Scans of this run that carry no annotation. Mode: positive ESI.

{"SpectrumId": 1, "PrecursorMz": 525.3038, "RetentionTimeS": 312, "MZ": [120.0793, 124.0799, 133.0850, 134.0889, 137.0596, 144.0768, 155.0693, 177.1113, 180.1019, 313.1444, 349.1818, 393.2057, 402.1969, 481.2615], "RelativeIntensity": [34, 24, 100, 18, 18, 17, 42, 40, 27, 20, 24, 19, 20, 48]}

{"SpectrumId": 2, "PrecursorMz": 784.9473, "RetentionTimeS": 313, "MZ": [111.0433, 133.0853, 177.1124, 199.0954, 221.1380, 327.1970, 349.1812, 375.2031, 393.2097, 437.2345, 481.2611, 525.2872, 569.3141, 570.3208], "RelativeIntensity": [18, 100, 49, 12, 16, 12, 14, 12, 14, 23, 21, 26, 12, 18]}

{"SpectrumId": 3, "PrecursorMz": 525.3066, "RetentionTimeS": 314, "MZ": [91.0473, 111.0427, 122.0673, 133.0852, 137.0590, 155.0673, 177.1127, 180.1015, 233.1621, 305.1510, 357.1833, 374.2087, 402.2006, 481.2627], "RelativeIntensity": [23, 29, 22, 100, 41, 34, 69, 55, 24, 28, 19, 41, 94, 19]}

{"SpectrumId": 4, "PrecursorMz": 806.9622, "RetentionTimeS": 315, "MZ": [120.0779, 131.0680, 133.0846, 155.0685, 177.1106, 221.1376, 349.1822, 437.2313, 438.2356, 481.2567, 507.2793, 525.2933, 526.2856, 569.3093], "RelativeIntensity": [21, 21, 100, 21, 57, 30, 32, 44, 22, 29, 20, 21, 25, 26]}

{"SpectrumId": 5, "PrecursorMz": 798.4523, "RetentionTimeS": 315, "MZ": [133.0854, 175.0950, 177.1130, 180.1022, 217.1076, 305.1654, 393.2085, 393.2483, 437.2323, 481.2654, 482.2692, 525.2905, 569.3163, 613.3342], "RelativeIntensity": [89, 33, 100, 36, 27, 27, 29, 25, 77, 37, 26, 48, 51, 27]}

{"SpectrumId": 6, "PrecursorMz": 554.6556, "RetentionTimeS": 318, "MZ": [133.0858, 137.0613, 155.0685, 177.1105, 180.1031, 199.0979, 239.1471, 269.1285, 272.1664, 305.1520, 343.1606, 437.2414, 525.2858, 536.3671], "RelativeIntensity": [100, 43, 36, 45, 27, 30, 24, 22, 27, 25, 23, 27, 24, 25]}

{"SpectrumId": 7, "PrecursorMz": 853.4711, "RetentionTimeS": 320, "MZ": [113.0595, 131.0684, 133.0853, 137.0592, 155.0711, 177.1127, 180.0980, 283.1704, 344.1711, 525.2892, 613.3373, 850.4686, 850.9647, 853.4675], "RelativeIntensity": [11, 10, 29, 12, 10, 16, 15, 10, 11, 10, 13, 18, 17, 100]}

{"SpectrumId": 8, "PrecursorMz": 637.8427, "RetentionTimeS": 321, "MZ": [120.0806, 132.1009, 185.1667, 186.0885, 226.1184, 229.1543, 230.1123, 230.1562, 250.1197, 316.1284, 333.1544, 343.1639, 355.1623, 398.2376], "RelativeIntensity": [13, 12, 12, 11, 27, 100, 12, 16, 10, 10, 20, 19, 22, 15]}

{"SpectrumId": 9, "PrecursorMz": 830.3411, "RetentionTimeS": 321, "MZ": [124.0751, 133.0842, 138.0892, 180.1017, 181.1046, 303.1705, 304.1726, 305.1755, 391.0964, 403.0961, 404.0974, 528.1783, 529.1818, 530.1942], "RelativeIntensity": [4, 3, 3, 100, 13, 90, 14, 3, 5, 14, 5, 10, 4, 4]}

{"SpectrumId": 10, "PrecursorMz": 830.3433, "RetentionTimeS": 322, "MZ": [124.0752, 180.1022, 181.1049, 246.1122, 303.1701, 304.1724, 305.1761, 343.1621, 391.0945, 403.0963, 404.0984, 528.1777, 529.1828, 530.1896], "RelativeIntensity": [3, 100, 11, 2, 86, 15, 3, 2, 5, 14, 4, 12, 5, 4]}

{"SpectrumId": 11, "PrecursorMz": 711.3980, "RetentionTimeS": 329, "MZ": [136.0756, 199.1425, 199.1802, 227.1746, 228.1764, 235.1463, 257.1496, 263.1390, 284.1370, 285.1528, 326.2425, 343.1668, 417.7211, 425.3138], "RelativeIntensity": [17, 19, 67, 100, 25, 22, 16, 20, 17, 20, 36, 18, 17, 17]}

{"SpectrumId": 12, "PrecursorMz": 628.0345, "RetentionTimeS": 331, "MZ": [130.0878, 144.0748, 167.0863, 177.1091, 180.1020, 229.1537, 255.1485, 272.1729, 300.1722, 301.0743, 331.1612, 399.2380, 525.2753, 625.0681], "RelativeIntensity": [22, 25, 25, 23, 52, 100, 21, 52, 40, 25, 21, 25, 23, 24]}

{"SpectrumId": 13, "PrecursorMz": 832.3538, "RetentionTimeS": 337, "MZ": [180.1012, 181.1052, 225.1239, 243.1328, 279.1327, 303.1695, 304.1739, 356.2160, 357.2236, 403.0936, 453.2699, 475.2528, 528.1780, 530.1904], "RelativeIntensity": [100, 11, 8, 15, 37, 50, 13, 28, 9, 8, 13, 10, 13, 8]}

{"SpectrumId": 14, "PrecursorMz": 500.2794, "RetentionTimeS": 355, "MZ": [135.0796, 136.0739, 166.0826, 180.1017, 211.1457, 343.1656, 380.3310, 380.3821, 381.3335, 382.3447, 399.3498, 425.3226, 485.3313, 500.2797], "RelativeIntensity": [4, 4, 4, 9, 4, 8, 91, 3, 22, 4, 6, 4, 4, 100]}

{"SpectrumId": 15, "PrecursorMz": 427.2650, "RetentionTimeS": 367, "MZ": [127.0764, 133.0424, 145.1042, 175.1087, 193.1177, 199.1475, 336.2395, 343.1584, 353.2441, 354.2462, 355.2640, 371.2597, 409.1955, 427.2655], "RelativeIntensity": [8, 8, 9, 9, 8, 11, 11, 9, 10, 10, 8, 11, 8, 100]}

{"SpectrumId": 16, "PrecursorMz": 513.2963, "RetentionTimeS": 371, "MZ": [110.0700, 129.0746, 130.0847, 135.1158, 144.0987, 147.0812, 180.1015, 189.1618, 303.1248, 325.1502, 333.2003, 343.1627, 451.1929, 513.2963], "RelativeIntensity": [18, 15, 39, 25, 29, 18, 21, 18, 16, 16, 27, 18, 17, 100]}

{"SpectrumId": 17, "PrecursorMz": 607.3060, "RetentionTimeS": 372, "MZ": [124.0726, 180.1005, 287.1354, 289.1509, 299.1367, 303.1326, 303.1692, 305.1488, 343.1631, 411.1931, 452.2192, 462.1993, 480.2101, 481.2097], "RelativeIntensity": [14, 100, 25, 11, 20, 10, 48, 40, 12, 12, 14, 13, 41, 14]}

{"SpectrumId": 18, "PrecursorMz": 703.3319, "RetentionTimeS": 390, "MZ": [290.0996, 343.1649, 344.1661, 381.1423, 411.1549, 453.1611, 454.1712, 455.1793, 578.2482, 579.2524, 580.2579, 591.3141, 592.3207, 703.3307], "RelativeIntensity": [27, 100, 23, 17, 14, 31, 28, 41, 71, 27, 18, 58, 16, 41]}

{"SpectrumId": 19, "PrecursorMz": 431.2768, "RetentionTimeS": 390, "MZ": [107.0838, 127.0412, 138.0853, 151.0939, 161.1315, 184.0785, 201.0857, 211.1472, 213.1615, 274.2197, 284.1733, 331.2201, 343.1646, 431.2755], "RelativeIntensity": [46, 35, 25, 24, 40, 30, 30, 29, 26, 24, 29, 22, 48, 100]}

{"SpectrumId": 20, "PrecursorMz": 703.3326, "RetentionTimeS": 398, "MZ": [284.1407, 286.1535, 343.1648, 344.1692, 381.1447, 453.1663, 454.1735, 455.1778, 456.1784, 578.2493, 579.2491, 580.2575, 591.3174, 703.3295], "RelativeIntensity": [16, 16, 45, 19, 13, 45, 39, 50, 13, 100, 28, 15, 29, 44]}

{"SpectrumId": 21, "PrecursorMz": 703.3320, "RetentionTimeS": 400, "MZ": [284.1396, 286.1535, 290.1030, 343.1654, 344.1718, 453.1654, 454.1711, 455.1794, 456.1822, 578.2486, 579.2501, 580.2601, 591.3137, 703.3328], "RelativeIntensity": [14, 14, 17, 27, 9, 13, 36, 46, 19, 100, 30, 27, 25, 38]}

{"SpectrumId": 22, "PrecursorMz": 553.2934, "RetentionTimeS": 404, "MZ": [119.0858, 122.0306, 144.1013, 157.0450, 161.1290, 166.0867, 187.1463, 262.1120, 331.1888, 351.1830, 355.2627, 373.2733, 413.2224, 553.2913], "RelativeIntensity": [24, 21, 29, 21, 24, 29, 29, 21, 20, 21, 21, 19, 21, 100]}

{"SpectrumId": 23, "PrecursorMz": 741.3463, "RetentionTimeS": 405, "MZ": [202.0806, 213.1277, 289.1539, 333.2131, 337.2283, 365.1479, 366.1515, 387.2081, 452.1403, 490.2306, 491.2388, 493.2136, 613.2960, 614.2987], "RelativeIntensity": [15, 12, 12, 15, 13, 60, 16, 11, 11, 17, 15, 14, 100, 34]}

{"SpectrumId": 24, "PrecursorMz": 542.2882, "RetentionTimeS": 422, "MZ": [103.0390, 135.1154, 162.1114, 192.0626, 247.2176, 292.1740, 335.2358, 339.1744, 339.9010, 340.1671, 381.1830, 463.2552, 469.2849, 488.2864], "RelativeIntensity": [7, 8, 100, 6, 6, 6, 13, 10, 6, 6, 10, 7, 6, 6]}

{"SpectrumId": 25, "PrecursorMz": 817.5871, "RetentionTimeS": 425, "MZ": [213.1635, 245.1535, 319.2419, 337.2526, 355.2660, 355.8811, 356.2676, 357.2697, 373.2757, 374.2778, 375.2796, 391.2841], "RelativeIntensity": [3, 5, 3, 8, 100, 3, 50, 6, 85, 27, 3, 3]}

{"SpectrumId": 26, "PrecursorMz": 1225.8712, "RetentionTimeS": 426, "MZ": [337.2521, 355.2635, 356.2667, 373.2743, 374.2773, 375.2804, 391.2835, 799.5707, 800.5727, 817.5825, 818.5856, 819.5883], "RelativeIntensity": [2, 59, 13, 100, 24, 4, 7, 5, 3, 18, 9, 3]}

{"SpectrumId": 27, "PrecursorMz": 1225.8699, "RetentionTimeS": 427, "MZ": [355.2634, 356.2659, 357.2696, 373.2746, 374.2770, 375.2795, 391.2838, 799.5715, 800.5733, 817.5823, 818.5850, 819.5886], "RelativeIntensity": [60, 19, 2, 100, 27, 5, 9, 7, 4, 18, 8, 3]}

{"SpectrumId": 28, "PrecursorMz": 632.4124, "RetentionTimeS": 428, "MZ": [195.1418, 227.1767, 355.2628, 356.2680, 357.2685, 373.2720, 429.2283, 430.2347, 431.2751, 447.2410, 448.2445, 465.2522, 466.2558, 483.2613], "RelativeIntensity": [5, 5, 100, 29, 9, 13, 4, 7, 5, 34, 10, 37, 15, 10]}

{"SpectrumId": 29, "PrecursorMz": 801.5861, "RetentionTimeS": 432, "MZ": [213.1626, 245.1533, 261.1848, 319.2405, 337.2524, 355.2629, 356.2668, 357.2730, 371.2574, 373.2730, 374.2760], "RelativeIntensity": [3, 4, 2, 3, 6, 100, 32, 6, 2, 44, 14]}

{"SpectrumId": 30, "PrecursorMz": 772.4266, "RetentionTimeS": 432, "MZ": [180.1015, 181.1032, 303.1697, 304.1707, 345.1794, 357.1802, 357.2800, 358.1856, 358.2810, 359.1924, 482.2644, 483.2654, 647.3434, 648.3431], "RelativeIntensity": [73, 10, 76, 19, 10, 100, 7, 34, 9, 7, 50, 28, 20, 7]}

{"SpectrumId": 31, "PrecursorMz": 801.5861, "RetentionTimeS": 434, "MZ": [245.1530, 319.2406, 337.2529, 338.2561, 355.2628, 356.2661, 357.2719, 371.2572, 373.2731, 374.2757], "RelativeIntensity": [5, 2, 6, 2, 100, 29, 6, 3, 42, 12]}

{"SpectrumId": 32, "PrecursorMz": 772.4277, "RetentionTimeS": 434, "MZ": [180.1010, 181.1057, 303.1694, 304.1717, 345.1808, 355.2599, 357.1806, 358.1862, 358.2815, 359.1868, 482.2639, 483.2680, 647.3442, 648.3386], "RelativeIntensity": [100, 11, 65, 14, 8, 6, 96, 34, 6, 9, 54, 22, 13, 12]}

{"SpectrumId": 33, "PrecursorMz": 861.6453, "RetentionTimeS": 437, "MZ": [343.2602, 355.2614, 357.2773, 373.2772, 374.2749, 381.3135, 382.3155, 399.3246, 400.3259, 414.2964, 417.3351, 418.3356, 431.3141, 467.2664], "RelativeIntensity": [23, 91, 35, 50, 33, 100, 37, 77, 42, 22, 92, 29, 27, 24]}

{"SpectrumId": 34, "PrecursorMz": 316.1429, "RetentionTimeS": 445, "MZ": [121.0993, 138.0884, 178.0530, 180.1006, 181.1057, 196.0625, 204.0308, 204.0578, 205.0372, 206.0470, 222.0426, 240.0574, 258.0663, 314.3405], "RelativeIntensity": [15, 21, 18, 100, 12, 14, 35, 12, 14, 13, 41, 35, 15, 22]}

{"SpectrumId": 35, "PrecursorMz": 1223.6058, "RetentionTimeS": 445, "MZ": [155.0696, 173.0818, 347.1282, 365.1384, 452.1811, 508.2093, 509.2093, 631.2800, 631.3710, 632.2819, 632.3867, 633.2836, 634.2871, 1223.6090], "RelativeIntensity": [7, 4, 5, 3, 4, 10, 5, 100, 3, 35, 3, 9, 3, 23]}

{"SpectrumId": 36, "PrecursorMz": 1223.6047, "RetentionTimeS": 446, "MZ": [99.0459, 155.0710, 173.0819, 199.0975, 303.1697, 347.1254, 508.2114, 587.2930, 615.3282, 631.2781, 632.2813, 633.2858, 634.2838, 1223.6091], "RelativeIntensity": [5, 15, 5, 10, 4, 6, 13, 4, 5, 100, 39, 15, 4, 28]}

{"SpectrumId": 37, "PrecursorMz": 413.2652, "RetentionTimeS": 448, "MZ": [119.0838, 121.0995, 133.1010, 143.0841, 147.1133, 157.0990, 159.1177, 161.1280, 175.1437, 199.1489, 201.1666, 397.3119, 411.2696, 413.2650], "RelativeIntensity": [4, 4, 3, 3, 4, 4, 4, 3, 4, 4, 3, 3, 4, 100]}

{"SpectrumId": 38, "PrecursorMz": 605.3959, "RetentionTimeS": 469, "MZ": [309.2555, 355.2635, 357.2775, 373.2726, 392.2464, 392.7469, 393.2468, 401.2533, 401.7531, 410.2560, 410.7587, 411.2603, 429.2304, 447.2411], "RelativeIntensity": [41, 40, 26, 23, 64, 40, 21, 100, 55, 64, 51, 21, 27, 38]}

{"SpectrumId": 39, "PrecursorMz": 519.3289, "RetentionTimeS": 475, "MZ": [132.1006, 221.1649, 355.2618, 395.2210, 413.2352, 414.2361, 429.2270, 431.2458, 432.2478, 449.2614, 477.2469, 495.2627, 517.3168, 519.3271], "RelativeIntensity": [31, 24, 24, 31, 46, 25, 30, 43, 31, 43, 25, 26, 90, 100]}

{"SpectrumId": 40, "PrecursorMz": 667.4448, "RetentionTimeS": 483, "MZ": [241.1089, 259.1226, 337.2336, 338.2391, 339.2371, 353.1999, 354.2004, 355.2687, 371.2103, 372.2145, 389.2217, 390.2202, 437.1837, 667.4442], "RelativeIntensity": [15, 11, 17, 13, 4, 63, 21, 5, 100, 18, 7, 7, 5, 20]}

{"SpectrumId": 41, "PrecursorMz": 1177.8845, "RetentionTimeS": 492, "MZ": [339.2674, 357.2805, 358.2820, 359.2847, 375.2893, 376.2918], "RelativeIntensity": [3, 100, 33, 4, 12, 3]}

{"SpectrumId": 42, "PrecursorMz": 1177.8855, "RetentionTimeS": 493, "MZ": [339.2675, 357.2800, 358.2821, 359.2852, 375.2890, 376.2926], "RelativeIntensity": [3, 100, 27, 3, 10, 3]}

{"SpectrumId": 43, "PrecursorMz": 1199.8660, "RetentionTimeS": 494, "MZ": [155.0686, 357.2780, 358.2802, 415.2816, 416.2845, 417.2874, 433.2915, 434.2942, 807.5718, 808.5802], "RelativeIntensity": [3, 11, 3, 100, 25, 4, 18, 5, 3, 2]}

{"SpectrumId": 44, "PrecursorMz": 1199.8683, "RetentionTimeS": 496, "MZ": [155.0709, 357.2783, 358.2802, 415.2818, 416.2849, 417.2856, 433.2916, 434.2951, 807.5737], "RelativeIntensity": [2, 10, 3, 100, 23, 5, 17, 7, 4]}

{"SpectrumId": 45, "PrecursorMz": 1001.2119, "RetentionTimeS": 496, "MZ": [155.0703, 339.2667, 357.2771, 358.2796, 415.2791, 416.2850, 433.2907, 449.2548, 450.2618, 467.2638, 787.5174, 805.5247, 805.6356, 806.5309], "RelativeIntensity": [7, 6, 100, 23, 31, 9, 5, 9, 5, 5, 5, 13, 6, 10]}

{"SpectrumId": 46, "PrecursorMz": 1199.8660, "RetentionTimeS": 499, "MZ": [415.2827, 416.2851, 417.2880, 433.2919, 434.2940, 807.5739, 808.5767], "RelativeIntensity": [100, 26, 3, 10, 3, 11, 7]}

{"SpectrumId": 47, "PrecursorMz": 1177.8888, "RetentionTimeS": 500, "MZ": [339.2688, 340.2713, 357.2824, 357.9007, 358.2838, 359.2851, 375.2903, 376.2931, 393.3000, 767.5821, 768.5848, 785.5955, 786.5975, 787.5989], "RelativeIntensity": [22, 5, 100, 6, 81, 11, 59, 13, 6, 6, 3, 31, 23, 6]}

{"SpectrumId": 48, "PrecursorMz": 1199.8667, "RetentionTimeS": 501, "MZ": [415.2823, 416.2851, 417.2881, 433.2921, 434.2944, 807.5723, 808.5765], "RelativeIntensity": [100, 25, 3, 10, 3, 12, 6]}

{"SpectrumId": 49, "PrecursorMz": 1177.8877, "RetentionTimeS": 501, "MZ": [243.2099, 339.2685, 340.2713, 357.2817, 357.8986, 358.2831, 359.2852, 375.2898, 376.2928, 393.2991, 767.5804, 785.5942, 786.5966, 787.5978], "RelativeIntensity": [2, 13, 3, 100, 3, 60, 7, 36, 8, 3, 4, 21, 10, 2]}

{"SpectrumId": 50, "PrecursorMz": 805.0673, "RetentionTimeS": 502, "MZ": [357.2783, 358.2809, 413.2663, 414.2695, 415.2822, 416.2846, 433.2915, 449.2555, 608.4188, 608.9233], "RelativeIntensity": [19, 5, 13, 4, 100, 16, 10, 2, 3, 3]}

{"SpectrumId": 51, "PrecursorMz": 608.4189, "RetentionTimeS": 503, "MZ": [243.2102, 275.2013, 339.2675, 357.2786, 358.2823, 413.2363, 429.2301, 431.2457, 432.2498, 447.2397, 449.2568, 450.2594, 467.2673, 468.2743], "RelativeIntensity": [10, 8, 6, 100, 25, 11, 8, 31, 9, 18, 37, 12, 16, 8]}

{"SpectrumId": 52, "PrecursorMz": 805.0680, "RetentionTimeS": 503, "MZ": [357.2789, 358.2815, 413.2654, 414.2693, 415.2819, 416.2850, 417.2867, 433.2919, 608.4169, 608.9186], "RelativeIntensity": [18, 6, 25, 7, 100, 17, 2, 11, 2, 3]}

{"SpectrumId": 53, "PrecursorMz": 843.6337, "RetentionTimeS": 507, "MZ": [215.1780, 287.1990, 357.2778, 365.3203, 379.2993, 383.3300, 395.2954, 397.3096, 398.3130, 399.3151, 413.2996, 415.3197, 416.3223, 450.2916], "RelativeIntensity": [4, 5, 17, 8, 4, 7, 4, 100, 31, 7, 6, 48, 17, 5]}

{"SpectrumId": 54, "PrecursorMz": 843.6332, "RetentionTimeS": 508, "MZ": [357.2789, 358.2794, 365.3190, 383.3301, 395.2949, 397.3088, 398.3123, 413.3087, 415.3196, 416.3239, 449.2886, 451.3027, 454.3891, 840.5108], "RelativeIntensity": [17, 5, 6, 15, 10, 100, 31, 6, 71, 22, 12, 5, 6, 5]}

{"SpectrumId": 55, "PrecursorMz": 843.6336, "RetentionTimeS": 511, "MZ": [213.1622, 287.1991, 357.2776, 358.2794, 379.3008, 395.2910, 397.3097, 398.3126, 399.3170, 413.3022, 415.3204, 416.3230, 449.2867, 450.2903], "RelativeIntensity": [6, 4, 17, 5, 5, 6, 100, 37, 5, 4, 63, 22, 13, 5]}

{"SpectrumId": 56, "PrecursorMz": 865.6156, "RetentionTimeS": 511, "MZ": [155.0688, 357.2724, 397.3102, 398.3118, 415.3229, 468.3721, 471.3068, 473.3229, 474.2560, 474.3255, 475.2330, 475.3235], "RelativeIntensity": [2, 3, 4, 3, 3, 2, 10, 100, 2, 28, 3, 9]}

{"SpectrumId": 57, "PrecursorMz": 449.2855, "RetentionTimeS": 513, "MZ": [147.0823, 157.1022, 159.1142, 165.0881, 171.1162, 175.1447, 177.1628, 191.1106, 201.1646, 225.1187, 357.2817, 413.2995, 447.2194, 449.2865], "RelativeIntensity": [27, 26, 43, 21, 26, 21, 26, 23, 27, 20, 59, 22, 22, 100]}

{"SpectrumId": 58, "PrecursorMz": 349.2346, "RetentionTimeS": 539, "MZ": [107.0853, 133.1036, 137.0982, 145.8698, 151.1527, 161.1303, 165.0911, 165.1324, 165.9457, 185.0454, 192.0818, 208.0624, 249.1056, 251.0440], "RelativeIntensity": [6, 10, 12, 6, 6, 6, 100, 6, 6, 6, 6, 7, 7, 6]}

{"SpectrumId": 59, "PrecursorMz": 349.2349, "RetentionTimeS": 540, "MZ": [130.0267, 134.0972, 137.0956, 139.0612, 165.0896, 166.0927, 166.9999, 181.0894, 182.0054, 225.0513, 246.0532, 255.0229, 289.0937, 318.9002], "RelativeIntensity": [11, 19, 37, 14, 100, 20, 11, 12, 11, 12, 13, 12, 11, 11]}

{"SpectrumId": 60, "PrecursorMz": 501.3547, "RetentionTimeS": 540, "MZ": [91.0573, 137.9640, 158.1129, 175.1483, 188.1463, 364.3169, 385.2407, 415.3122, 436.2533, 498.3652, 499.2937, 499.3359, 499.3779, 501.3515], "RelativeIntensity": [9, 11, 13, 9, 9, 10, 10, 13, 9, 12, 11, 15, 51, 100]}

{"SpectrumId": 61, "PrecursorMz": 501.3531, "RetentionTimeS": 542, "MZ": [109.0967, 133.1000, 148.1241, 220.0619, 260.9709, 289.1577, 346.0559, 351.1515, 362.1197, 415.3202, 464.3032, 499.3011, 499.3742, 501.3546], "RelativeIntensity": [13, 22, 16, 14, 13, 13, 14, 13, 15, 17, 16, 15, 55, 100]}

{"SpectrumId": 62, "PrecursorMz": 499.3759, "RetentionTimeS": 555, "MZ": [91.0537, 163.1081, 165.0891, 184.0710, 204.0479, 215.1814, 327.2120, 333.2396, 335.2518, 387.1195, 469.3685, 497.3181, 497.3602, 499.3729], "RelativeIntensity": [10, 10, 12, 23, 10, 10, 11, 13, 10, 9, 13, 14, 10, 100]}

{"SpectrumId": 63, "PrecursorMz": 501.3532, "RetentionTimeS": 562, "MZ": [234.9777, 258.0727, 271.1443, 293.2110, 312.1562, 337.2723, 347.2604, 441.3369, 445.2652, 470.3634, 481.3630, 485.3286, 499.3737, 501.3531], "RelativeIntensity": [5, 5, 5, 8, 5, 5, 5, 6, 7, 9, 10, 7, 25, 100]}

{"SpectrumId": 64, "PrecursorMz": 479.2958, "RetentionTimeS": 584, "MZ": [137.0944, 161.0953, 165.0899, 189.1262, 191.1039, 201.1253, 203.1071, 205.1250, 277.2201, 279.2160, 291.1960, 317.2156, 397.3438, 415.3036], "RelativeIntensity": [22, 18, 100, 15, 20, 25, 17, 24, 15, 18, 16, 16, 15, 20]}

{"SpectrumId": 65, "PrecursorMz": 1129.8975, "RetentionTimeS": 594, "MZ": [149.1321, 163.1479, 169.1225, 177.1626, 195.1376, 209.1533, 245.2254, 263.2006, 323.2725, 341.2834, 342.2864, 359.2947, 360.2978, 361.3009], "RelativeIntensity": [3, 3, 3, 3, 3, 4, 3, 3, 5, 15, 4, 100, 24, 4]}

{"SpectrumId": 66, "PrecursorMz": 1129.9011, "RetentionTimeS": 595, "MZ": [149.1324, 163.1473, 177.1635, 195.1378, 209.1540, 223.1674, 249.1837, 263.1988, 323.2724, 341.2838, 342.2867, 359.2946, 360.2973, 361.2990], "RelativeIntensity": [4, 3, 4, 4, 4, 4, 3, 3, 6, 16, 4, 100, 26, 4]}

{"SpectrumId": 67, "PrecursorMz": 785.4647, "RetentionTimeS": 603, "MZ": [187.1470, 279.2196, 319.2269, 335.1428, 359.2168, 392.1143, 452.4684, 525.5098, 568.3383, 697.2667, 725.2502, 772.4975, 783.5489, 785.4618], "RelativeIntensity": [10, 10, 10, 10, 12, 9, 13, 10, 10, 9, 9, 13, 14, 100]}

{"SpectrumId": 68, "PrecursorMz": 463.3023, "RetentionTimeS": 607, "MZ": [107.0839, 119.0859, 133.1091, 137.0922, 143.0222, 168.8699, 186.0877, 199.0959, 319.2223, 328.2139, 377.1951, 415.9807, 419.2533, 463.3020], "RelativeIntensity": [2, 3, 3, 3, 3, 2, 3, 4, 2, 2, 3, 3, 3, 100]}

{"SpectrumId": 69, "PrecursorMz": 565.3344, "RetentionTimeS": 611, "MZ": [118.9948, 140.0826, 225.0392, 257.1443, 300.2025, 337.1068, 337.1870, 375.2637, 379.1744, 403.9791, 449.2610, 503.8204, 507.3266, 565.3320], "RelativeIntensity": [10, 10, 10, 9, 9, 14, 10, 9, 9, 11, 12, 10, 11, 100]}

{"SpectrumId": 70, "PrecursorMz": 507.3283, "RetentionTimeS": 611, "MZ": [133.0700, 203.1544, 233.1850, 238.0499, 265.2589, 277.0844, 317.1875, 321.0475, 352.2024, 363.1036, 460.2088, 478.2186, 505.3450, 507.3302], "RelativeIntensity": [9, 12, 9, 9, 9, 11, 9, 12, 9, 10, 10, 10, 16, 100]}

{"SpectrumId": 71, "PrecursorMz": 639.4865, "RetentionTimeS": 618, "MZ": [321.2076, 322.2141, 337.2734, 339.2198, 340.2245, 343.2188, 355.2129, 357.2321, 358.2312, 359.2349, 373.2225, 375.2415, 376.2474, 639.4852], "RelativeIntensity": [38, 9, 8, 79, 26, 18, 8, 100, 20, 11, 15, 42, 12, 13]}

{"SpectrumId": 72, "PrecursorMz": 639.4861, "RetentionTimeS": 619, "MZ": [283.2664, 321.2138, 322.2126, 323.2555, 339.2208, 340.2235, 341.2155, 355.2185, 357.2307, 358.2351, 359.2404, 375.2409, 376.2470, 639.4860], "RelativeIntensity": [9, 23, 8, 13, 100, 20, 9, 8, 78, 20, 8, 30, 15, 36]}

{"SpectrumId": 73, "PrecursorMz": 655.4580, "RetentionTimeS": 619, "MZ": [147.0649, 323.2573, 327.2266, 337.1818, 338.1845, 339.1793, 352.2473, 353.1974, 355.1917, 356.1956, 373.1959, 637.4485, 653.3801, 655.4547], "RelativeIntensity": [10, 8, 11, 80, 21, 10, 8, 11, 100, 20, 8, 9, 12, 11]}

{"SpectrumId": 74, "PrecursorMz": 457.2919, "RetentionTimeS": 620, "MZ": [137.0949, 149.0972, 151.1528, 158.9615, 165.0905, 166.0930, 321.2107, 323.2592, 339.2225, 340.2195, 345.2386, 355.1898, 357.2281, 457.2929], "RelativeIntensity": [6, 7, 6, 6, 100, 7, 6, 6, 12, 6, 8, 8, 12, 53]}

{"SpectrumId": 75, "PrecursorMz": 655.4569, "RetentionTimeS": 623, "MZ": [322.1920, 323.2578, 327.2264, 328.2310, 337.1807, 338.1859, 353.1946, 354.0739, 355.1935, 356.1987, 357.2241, 371.1893, 373.1953, 653.4168], "RelativeIntensity": [15, 18, 24, 18, 100, 19, 15, 21, 67, 37, 14, 15, 16, 25]}

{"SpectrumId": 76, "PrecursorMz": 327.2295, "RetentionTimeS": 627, "MZ": [132.9672, 137.1343, 144.9664, 148.0822, 148.9810, 186.2209, 186.7966, 189.1401, 201.1088, 249.1623, 252.2343, 257.1544, 280.1092, 327.2315], "RelativeIntensity": [11, 13, 10, 11, 12, 46, 12, 12, 11, 11, 11, 16, 11, 100]}

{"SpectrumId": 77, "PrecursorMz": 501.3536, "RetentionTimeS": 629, "MZ": [109.1010, 161.1366, 203.0641, 205.1598, 227.1406, 245.0753, 247.2053, 254.2871, 279.1557, 312.1180, 355.9844, 373.2284, 499.3513, 501.3538], "RelativeIntensity": [7, 5, 7, 6, 5, 7, 5, 5, 9, 6, 6, 8, 12, 100]}

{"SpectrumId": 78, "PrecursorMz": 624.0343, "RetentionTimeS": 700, "MZ": [353.9550, 393.9698, 413.9767, 415.9712, 455.9911, 457.9856, 475.9921, 477.9865, 540.0043, 541.0079, 558.0129, 622.0290, 622.1013, 624.0344], "RelativeIntensity": [2, 4, 3, 4, 3, 3, 3, 8, 15, 2, 6, 100, 5, 3]}

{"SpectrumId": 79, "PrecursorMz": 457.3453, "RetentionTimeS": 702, "MZ": [118.9429, 127.0364, 180.1037, 211.0032, 239.1678, 243.9501, 246.0658, 284.1838, 309.1261, 341.6624, 343.1949, 356.1943, 419.8046, 457.3495], "RelativeIntensity": [10, 11, 13, 12, 13, 11, 10, 11, 11, 13, 21, 11, 12, 100]}

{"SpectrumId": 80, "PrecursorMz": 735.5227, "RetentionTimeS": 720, "MZ": [133.0873, 199.0953, 204.0906, 258.0537, 277.0879, 328.2317, 345.2023, 362.9561, 410.2925, 432.1610, 527.1742, 709.9257, 733.9963, 735.5230], "RelativeIntensity": [10, 8, 8, 8, 8, 8, 8, 8, 9, 8, 8, 8, 8, 100]}

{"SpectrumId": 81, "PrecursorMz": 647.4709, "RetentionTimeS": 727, "MZ": [95.0070, 262.1284, 266.1083, 287.1237, 325.1858, 327.2264, 335.2487, 350.7925, 396.2190, 415.0131, 472.9485, 512.1902, 645.4551, 647.4706], "RelativeIntensity": [11, 10, 10, 11, 10, 11, 10, 11, 11, 11, 10, 10, 11, 100]}

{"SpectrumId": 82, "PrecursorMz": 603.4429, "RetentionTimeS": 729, "MZ": [124.0033, 140.0672, 142.9487, 147.1451, 156.9877, 169.1284, 245.9848, 252.2625, 278.0352, 301.1444, 431.8638, 496.1451, 601.3939, 603.4461], "RelativeIntensity": [10, 8, 8, 9, 9, 9, 9, 9, 8, 10, 9, 9, 9, 100]}

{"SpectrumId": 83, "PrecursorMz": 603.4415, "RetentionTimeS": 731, "MZ": [140.0696, 142.9415, 219.9664, 223.0965, 293.2487, 295.1956, 301.1405, 309.2450, 321.2403, 326.2150, 327.2316, 433.2569, 548.7823, 603.4433], "RelativeIntensity": [10, 9, 8, 10, 10, 8, 12, 9, 9, 11, 15, 10, 8, 100]}

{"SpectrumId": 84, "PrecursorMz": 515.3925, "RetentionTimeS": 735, "MZ": [192.0049, 213.0437, 232.0892, 247.0021, 265.8649, 268.9333, 291.0946, 401.2116, 455.1786, 455.9974, 490.3224, 493.2361, 500.2935, 515.3913], "RelativeIntensity": [9, 7, 8, 9, 8, 8, 9, 8, 8, 8, 8, 8, 9, 100]}

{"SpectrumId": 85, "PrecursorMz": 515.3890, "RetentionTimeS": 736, "MZ": [107.9641, 150.1185, 183.0770, 221.1354, 232.0863, 233.0745, 239.1310, 250.1360, 306.8309, 341.0162, 362.2372, 459.3228, 467.4010, 515.3923], "RelativeIntensity": [13, 14, 12, 11, 12, 10, 11, 11, 11, 11, 12, 11, 11, 100]}

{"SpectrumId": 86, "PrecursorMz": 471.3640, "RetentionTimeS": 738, "MZ": [91.0557, 140.0700, 140.9877, 170.9740, 187.0411, 203.0300, 205.0146, 251.0517, 309.1017, 363.1770, 429.1871, 434.2961, 469.3310, 471.3642], "RelativeIntensity": [12, 17, 10, 10, 9, 9, 8, 11, 9, 9, 9, 9, 11, 100]}

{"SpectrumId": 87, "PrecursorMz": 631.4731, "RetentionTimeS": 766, "MZ": [155.0461, 181.8713, 226.9548, 249.0964, 301.1383, 321.2424, 329.3133, 335.0154, 351.2531, 352.2623, 591.2875, 612.5491, 629.5793, 631.4755], "RelativeIntensity": [14, 12, 12, 17, 20, 23, 12, 11, 18, 12, 11, 11, 13, 100]}

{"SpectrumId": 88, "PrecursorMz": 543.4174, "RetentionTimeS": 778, "MZ": [132.9945, 185.1509, 220.0695, 265.1457, 270.0981, 325.0742, 327.2274, 337.2456, 370.3054, 373.2258, 418.9821, 541.3932, 541.5050, 543.4210], "RelativeIntensity": [9, 9, 9, 10, 9, 11, 15, 9, 8, 11, 10, 11, 11, 100]}

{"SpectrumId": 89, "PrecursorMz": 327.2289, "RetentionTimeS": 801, "MZ": [98.9846, 109.1056, 117.9607, 210.8837, 215.8890, 222.8608, 233.9017, 238.8789, 284.2950, 285.2796, 297.0905, 311.1563, 325.2154, 327.2286], "RelativeIntensity": [7, 7, 7, 8, 12, 10, 14, 9, 16, 9, 7, 7, 12, 100]}

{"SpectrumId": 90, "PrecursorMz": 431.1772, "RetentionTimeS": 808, "MZ": [107.0839, 158.0454, 160.9831, 184.8920, 190.9018, 205.1227, 211.0841, 229.1731, 262.8655, 388.3485, 415.1498, 416.1502, 428.3060, 431.1794], "RelativeIntensity": [5, 5, 5, 5, 5, 5, 5, 5, 6, 5, 5, 16, 5, 100]}

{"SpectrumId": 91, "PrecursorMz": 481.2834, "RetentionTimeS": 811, "MZ": [113.1321, 157.9881, 180.1704, 184.8899, 185.1158, 202.9931, 233.1502, 264.8869, 279.0701, 297.0414, 372.0326, 425.3821, 437.6868, 481.2823], "RelativeIntensity": [8, 9, 10, 13, 7, 9, 8, 8, 9, 8, 8, 7, 9, 100]}

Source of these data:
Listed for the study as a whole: Homo sapiens, Rattus norvegicus
Instrument: maXis
Preparation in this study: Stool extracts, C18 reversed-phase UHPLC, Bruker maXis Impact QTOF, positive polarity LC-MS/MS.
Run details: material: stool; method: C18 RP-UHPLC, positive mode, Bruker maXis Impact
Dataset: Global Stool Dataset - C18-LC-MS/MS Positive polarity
